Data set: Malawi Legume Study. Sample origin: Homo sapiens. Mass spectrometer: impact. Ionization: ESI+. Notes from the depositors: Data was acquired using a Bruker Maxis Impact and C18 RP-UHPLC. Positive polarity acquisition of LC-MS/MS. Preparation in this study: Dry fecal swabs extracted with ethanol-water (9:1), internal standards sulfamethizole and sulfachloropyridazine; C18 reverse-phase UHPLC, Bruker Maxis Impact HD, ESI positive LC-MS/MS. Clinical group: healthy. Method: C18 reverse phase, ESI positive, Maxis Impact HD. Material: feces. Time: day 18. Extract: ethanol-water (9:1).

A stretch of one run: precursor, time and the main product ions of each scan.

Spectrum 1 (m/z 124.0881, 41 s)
mz: [83.057, 84.962, 94.053, 96.086, 98.061, 102.971, 110.045, 111.053, 124.087]
I: [9, 6, 6, 10, 8, 11, 6, 20, 100]

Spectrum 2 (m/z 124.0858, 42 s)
mz: [80.048, 84.960, 93.045, 96.083, 109.019, 110.015, 111.056, 118.038, 118.849, 119.151, 120.082, 124.088]
I: [12, 8, 6, 11, 8, 8, 17, 16, 7, 7, 7, 100]

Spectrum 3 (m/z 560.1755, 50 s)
mz: [122.096, 166.051, 197.098, 202.052, 203.053, 220.062, 243.076, 273.010, 278.045, 290.019, 295.000, 340.054, 381.112, 382.118, 383.110, 439.101, 455.102, 549.072]
I: [15, 4, 8, 100, 5, 27, 6, 4, 4, 5, 4, 5, 49, 6, 6, 6, 5, 4]

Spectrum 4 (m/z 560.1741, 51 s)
mz: [119.975, 122.095, 141.101, 158.022, 173.957, 174.982, 175.012, 179.069, 202.052, 203.058, 205.049, 217.003, 220.060, 268.943, 273.984, 287.886, 313.073, 338.072, 372.107, 375.106, 380.108, 381.113, 381.848, 395.984, 398.134, 399.109, 409.106, 547.543]
I: [6, 11, 5, 5, 5, 6, 5, 5, 100, 12, 8, 5, 20, 5, 7, 6, 5, 6, 5, 5, 5, 34, 6, 6, 6, 7, 6, 5]

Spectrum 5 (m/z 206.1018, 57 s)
mz: [118.065, 132.080, 143.075, 144.079, 145.086, 146.060, 159.091, 170.061, 188.071, 189.073]
I: [20, 7, 7, 9, 6, 41, 10, 8, 100, 13]

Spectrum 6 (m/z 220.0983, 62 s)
mz: [83.084, 91.053, 117.005, 119.922, 123.077, 142.056, 158.061, 160.927, 177.047, 177.073, 185.078, 190.956, 191.020, 196.975, 198.020, 198.137, 207.976, 215.021, 220.097]
I: [4, 26, 7, 6, 9, 6, 8, 6, 9, 12, 5, 9, 7, 6, 6, 8, 8, 5, 100]

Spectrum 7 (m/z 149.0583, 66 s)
mz: [104.006, 105.032, 106.031, 107.026, 122.021, 126.014, 127.047, 130.048, 130.090, 149.059]
I: [3, 9, 3, 4, 10, 3, 3, 6, 3, 100]

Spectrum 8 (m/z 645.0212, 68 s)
mz: [231.020, 237.126, 245.066, 250.009, 315.128, 315.923, 339.026, 339.230, 346.880, 363.887, 375.897, 409.425, 421.981, 424.481, 450.450, 459.522, 461.752, 464.653, 473.986, 487.562, 497.916, 498.483, 531.832, 534.516, 538.020, 541.858, 622.023, 645.016]
I: [20, 58, 14, 15, 19, 17, 20, 28, 17, 18, 14, 17, 16, 21, 17, 26, 24, 21, 17, 21, 37, 30, 17, 31, 16, 16, 17, 100]

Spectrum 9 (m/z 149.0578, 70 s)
mz: [95.057, 97.007, 99.002, 105.033, 106.954, 121.029, 122.019, 125.003, 130.015, 137.043, 149.061]
I: [5, 2, 3, 18, 2, 4, 2, 4, 2, 4, 100]

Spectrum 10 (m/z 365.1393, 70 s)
mz: [98.983, 117.087, 154.938, 183.029, 231.016, 240.862, 243.106, 277.194, 304.069, 307.093, 314.848, 319.190, 320.264, 324.280, 326.889, 337.096, 338.987, 339.212, 355.210, 356.210, 363.245]
I: [89, 80, 77, 100, 71, 57, 57, 57, 71, 69, 49, 51, 49, 51, 86, 46, 69, 57, 49, 57, 54]

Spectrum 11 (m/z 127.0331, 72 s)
mz: [84.959, 109.029, 110.035, 124.039, 125.083]
I: [100, 17, 15, 35, 18]

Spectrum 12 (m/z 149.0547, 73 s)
mz: [102.061, 104.008, 105.035, 106.037, 110.082, 114.970, 120.078, 121.031, 126.971, 130.090, 132.004]
I: [33, 22, 100, 28, 27, 25, 31, 28, 26, 27, 31]
